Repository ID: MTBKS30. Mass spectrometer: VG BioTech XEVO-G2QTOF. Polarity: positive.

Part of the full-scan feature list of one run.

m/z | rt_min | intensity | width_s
250.131 | 3.67 | 5.5e2 | 3
158.959 | 3.68 | 8.8e2 | 1
734.320 | 3.68 | 1.0e3 | 1
499.257 | 3.68 | 6.6e2 | 1
462.236 | 3.68 | 6.2e2 | 1
235.180 | 3.69 | 5.8e2 | 1
463.242 | 3.69 | 5.3e2 | 1
285.129 | 3.69 | 7.7e2 | 1
477.306 | 3.70 | 7.6e2 | 2
417.176 | 3.70 | 5.2e2 | 1
470.081 | 3.70 | 1.1e3 | 1
265.093 | 3.70 | 6.1e2 | 2
471.096 | 3.71 | 6.9e2 | 2
285.134 | 3.71 | 9.5e2 | 2
417.183 | 3.71 | 7.6e2 | 1
133.047 | 3.71 | 5.8e2 | 1
259.081 | 3.71 | 9.0e2 | 3
456.129 | 3.72 | 1.2e3 | 1
519.196 | 3.72 | 1.1e3 | 2
499.262 | 3.72 | 6.9e2 | 1
457.125 | 3.72 | 5.1e2 | 3
241.072 | 3.72 | 6.8e2 | 2
462.229 | 3.72 | 1.8e3 | 2
499.254 | 3.72 | 8.1e2 | 3
544.236 | 3.72 | 5.8e2 | 1
537.219 | 3.72 | 5.4e2 | 1
456.135 | 3.73 | 1.2e3 | 1
477.304 | 3.73 | 6.1e2 | 1
105.069 | 3.73 | 6.4e2 | 3
383.103 | 3.73 | 5.3e2 | 1
202.124 | 3.73 | 7.2e2 | 1
625.379 | 3.74 | 1.7e3 | 3
470.084 | 3.74 | 6.3e2 | 1
383.096 | 3.74 | 6.7e2 | 1
543.216 | 3.75 | 9.4e2 | 1
209.117 | 3.75 | 7.5e2 | 3
202.119 | 3.75 | 5.5e2 | 1
527.243 | 3.75 | 7.7e2 | 1
177.093 | 3.75 | 6.0e2 | 1
464.212 | 3.75 | 5.5e2 | 2
448.102 | 3.76 | 1.6e3 | 5
245.138 | 3.76 | 5.6e2 | 1
434.210 | 3.76 | 5.5e2 | 1
852.280 | 3.76 | 5.4e2 | 1
223.096 | 3.76 | 9.0e2 | 1
414.157 | 3.76 | 5.4e2 | 2
790.386 | 3.76 | 8.1e2 | 1
621.248 | 3.76 | 6.8e2 | 1
816.350 | 3.76 | 5.1e2 | 1
842.274 | 3.77 | 9.2e2 | 1
417.172 | 3.77 | 1.1e3 | 4
217.071 | 3.77 | 7.9e2 | 3
227.130 | 3.77 | 7.0e2 | 3
414.163 | 3.77 | 5.1e2 | 3
589.198 | 3.77 | 1.8e3 | 2
195.101 | 3.77 | 1.0e3 | 4
135.080 | 3.77 | 6.9e2 | 5
155.107 | 3.77 | 5.9e2 | 4
396.188 | 3.77 | 5.8e2 | 1
296.106 | 3.77 | 1.7e3 | 3
435.146 | 3.77 | 1.4e3 | 3
277.092 | 3.77 | 1.3e3 | 4
619.746 | 3.77 | 1.3e3 | 3
174.076 | 3.77 | 1.2e3 | 3
117.070 | 3.77 | 1.1e3 | 3
1013.426 | 3.77 | 9.7e2 | 2
245.136 | 3.77 | 8.6e2 | 1
391.123 | 3.77 | 8.0e2 | 1
501.090 | 3.77 | 6.5e2 | 1
264.147 | 3.77 | 5.8e2 | 1
611.261 | 3.77 | 5.7e2 | 1
808.850 | 3.77 | 5.4e2 | 2
215.128 | 3.77 | 8.5e2 | 2
229.070 | 3.77 | 1.7e3 | 2
816.839 | 3.77 | 1.1e3 | 3
428.152 | 3.77 | 7.8e2 | 2
325.113 | 3.77 | 6.7e2 | 3
815.824 | 3.77 | 6.4e2 | 2
503.090 | 3.77 | 5.4e2 | 2
620.246 | 3.78 | 1.8e3 | 3
223.060 | 3.78 | 1.5e3 | 3
245.139 | 3.78 | 1.1e3 | 3
808.346 | 3.78 | 8.3e2 | 2
157.049 | 3.78 | 6.4e2 | 2
1236.472 | 3.78 | 5.3e2 | 3
603.769 | 3.78 | 5.2e2 | 1
115.039 | 3.78 | 1.6e3 | 3
659.277 | 3.78 | 1.3e3 | 2
85.028 | 3.78 | 1.2e3 | 4
921.424 | 3.78 | 1.0e3 | 1
266.099 | 3.78 | 9.3e2 | 1
806.411 | 3.78 | 7.6e2 | 1
657.333 | 3.78 | 7.2e2 | 1
193.049 | 3.78 | 6.8e2 | 2
73.028 | 3.78 | 5.7e2 | 2
543.218 | 3.78 | 5.5e2 | 1
441.258 | 3.78 | 5.5e2 | 3
233.138 | 3.78 | 1.6e3 | 3
1013.930 | 3.78 | 1.0e3 | 2
806.393 | 3.78 | 1.0e3 | 2
620.747 | 3.78 | 1.1e3 | 3
843.286 | 3.78 | 6.6e2 | 3
590.207 | 3.78 | 5.7e2 | 1
621.241 | 3.78 | 7.1e2 | 1
225.167 | 3.79 | 6.9e2 | 1
441.252 | 3.79 | 6.9e2 | 2
827.327 | 3.79 | 9.1e2 | 3
359.170 | 3.79 | 8.8e2 | 2
842.302 | 3.79 | 1.1e3 | 1
266.094 | 3.79 | 7.1e2 | 2
391.129 | 3.79 | 5.8e2 | 1
211.059 | 3.79 | 1.4e3 | 3
1013.416 | 3.79 | 8.6e2 | 1
209.117 | 3.79 | 6.4e2 | 2
618.738 | 3.79 | 5.3e2 | 0
828.325 | 3.80 | 5.4e2 | 1
422.149 | 3.80 | 7.0e2 | 1
264.153 | 3.80 | 5.2e2 | 1
201.164 | 3.80 | 1.1e3 | 3
621.246 | 3.80 | 6.9e2 | 2
197.117 | 3.80 | 7.3e2 | 3
396.188 | 3.80 | 5.3e2 | 1
217.069 | 3.81 | 6.2e2 | 1
619.251 | 3.81 | 1.4e3 | 1
504.299 | 3.81 | 1.3e3 | 3
219.175 | 3.81 | 1.1e3 | 3
417.168 | 3.81 | 6.1e2 | 1
543.237 | 3.81 | 6.6e2 | 2
606.280 | 3.81 | 5.3e2 | 1
381.233 | 3.82 | 8.2e2 | 2
339.107 | 3.82 | 6.0e2 | 2
229.073 | 3.82 | 5.7e2 | 1
608.299 | 3.82 | 5.1e2 | 1
324.226 | 3.82 | 5.2e2 | 0
608.290 | 3.82 | 6.2e2 | 1
177.055 | 3.83 | 1.3e3 | 4
592.295 | 3.83 | 5.1e2 | 1
608.284 | 3.83 | 7.7e2 | 1
339.112 | 3.83 | 6.8e2 | 1
327.089 | 3.83 | 6.8e2 | 1
153.128 | 3.86 | 1.3e3 | 3
648.214 | 3.86 | 5.6e2 | 2
189.091 | 3.87 | 5.2e2 | 4
371.147 | 3.87 | 8.7e2 | 1
625.379 | 3.87 | 9.8e2 | 2
107.086 | 3.87 | 6.8e2 | 3
433.154 | 3.88 | 9.1e2 | 1
608.283 | 3.88 | 6.3e2 | 1
625.388 | 3.88 | 7.0e2 | 2
139.075 | 3.88 | 5.7e2 | 2
158.959 | 3.88 | 5.6e2 | 3
327.089 | 3.88 | 1.1e3 | 4
423.203 | 3.88 | 9.2e2 | 3
1019.491 | 3.89 | 8.9e2 | 1
207.101 | 3.89 | 5.4e2 | 5
448.099 | 3.89 | 5.3e2 | 1
583.228 | 3.89 | 6.0e2 | 1
1019.459 | 3.89 | 6.5e2 | 1
309.080 | 3.89 | 9.7e2 | 4
607.283 | 3.90 | 1.2e3 | 1
467.229 | 3.90 | 8.4e2 | 1
583.222 | 3.90 | 6.9e2 | 3
360.111 | 3.90 | 5.5e2 | 1
182.081 | 3.90 | 5.6e2 | 1
301.038 | 3.91 | 8.6e2 | 1
97.028 | 3.91 | 6.3e2 | 3
163.060 | 3.91 | 9.4e2 | 3
259.078 | 3.91 | 7.8e2 | 1
301.035 | 3.92 | 9.2e2 | 3
327.092 | 3.92 | 8.7e2 | 2
215.128 | 3.92 | 6.0e2 | 3
259.081 | 3.92 | 1.0e3 | 2
315.142 | 3.92 | 9.6e2 | 2
700.278 | 3.92 | 9.4e2 | 2
127.039 | 3.92 | 8.6e2 | 3
145.049 | 3.92 | 7.7e2 | 3
467.105 | 3.92 | 6.1e2 | 3
449.108 | 3.92 | 1.8e3 | 3
609.300 | 3.92 | 8.7e2 | 2
538.221 | 3.92 | 5.9e2 | 1
448.105 | 3.92 | 7.2e2 | 4
1020.479 | 3.93 | 1.2e3 | 2
1018.453 | 3.93 | 6.3e2 | 1
701.280 | 3.93 | 5.6e2 | 1
827.325 | 3.93 | 5.4e2 | 1
626.301 | 3.93 | 1.7e3 | 2
197.116 | 3.93 | 5.8e2 | 1
85.028 | 3.93 | 5.3e2 | 3
1021.491 | 3.93 | 6.0e2 | 3
406.205 | 3.94 | 5.8e2 | 2
476.200 | 3.95 | 7.2e2 | 1
315.143 | 3.95 | 1.1e3 | 3
422.191 | 3.95 | 7.1e2 | 1
774.261 | 3.95 | 1.4e3 | 2
501.271 | 3.96 | 6.2e2 | 1
626.299 | 3.96 | 7.5e2 | 1
600.225 | 3.96 | 7.3e2 | 1
139.075 | 3.96 | 1.7e3 | 3
237.185 | 3.96 | 7.4e2 | 2
624.289 | 3.97 | 6.3e2 | 1
